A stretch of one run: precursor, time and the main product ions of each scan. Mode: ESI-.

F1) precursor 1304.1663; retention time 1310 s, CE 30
273.522 / 100%
195.180 / 94%

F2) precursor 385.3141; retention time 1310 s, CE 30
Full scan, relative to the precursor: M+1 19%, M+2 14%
369.283 / 100%
102.046 / 49%
54.232 / 65%

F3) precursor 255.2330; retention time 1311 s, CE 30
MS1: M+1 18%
255.304 / 1%
255.233 / 100%
255.204 / 3%
255.162 / 1%

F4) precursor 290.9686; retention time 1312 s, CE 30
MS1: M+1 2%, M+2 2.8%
184.955 / 3%
61.988 / 100%
59.014 / 6%

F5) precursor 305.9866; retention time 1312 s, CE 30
204.036 / 80%
194.844 / 77%
145.160 / 82%
108.049 / 69%
89.892 / 75%
59.014 / 100%

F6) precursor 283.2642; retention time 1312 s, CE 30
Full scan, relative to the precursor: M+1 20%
283.347 / 1%
283.264 / 100%
283.199 / 1%
283.184 / 1%

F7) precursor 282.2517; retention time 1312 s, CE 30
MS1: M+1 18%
282.252 / 100%
133.257 / 6%
95.288 / 6%
69.806 / 6%

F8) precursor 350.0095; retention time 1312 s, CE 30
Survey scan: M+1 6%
211.190 / 11%
121.029 / 100%
112.208 / 14%
65.386 / 13%
59.014 / 31%
55.758 / 13%
53.840 / 11%

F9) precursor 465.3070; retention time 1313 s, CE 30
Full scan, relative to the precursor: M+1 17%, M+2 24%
405.287 / 36%
68.939 / 9%
60.084 / 10%
59.014 / 100%

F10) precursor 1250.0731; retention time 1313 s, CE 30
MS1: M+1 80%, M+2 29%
872.364 / 11%
858.971 / 11%
283.264 / 98%
255.233 / 100%

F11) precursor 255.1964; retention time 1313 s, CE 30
255.233 / 100%
255.205 / 3%

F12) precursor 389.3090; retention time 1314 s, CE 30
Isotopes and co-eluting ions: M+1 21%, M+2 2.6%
59.014 / 100%

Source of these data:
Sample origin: Caenorhabditis elegans
Mass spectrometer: Thermo Orbitrap ID-X Tribrid
Study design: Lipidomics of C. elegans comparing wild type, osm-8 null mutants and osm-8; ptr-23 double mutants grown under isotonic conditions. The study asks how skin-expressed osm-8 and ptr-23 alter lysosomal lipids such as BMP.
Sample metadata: material: whole worms (day 1 adults); method: negative mode lipidomics, C18; time: day 1 adult; genotype: wild type; medium: NGM plates with OP50, 51 mM NaCl
Data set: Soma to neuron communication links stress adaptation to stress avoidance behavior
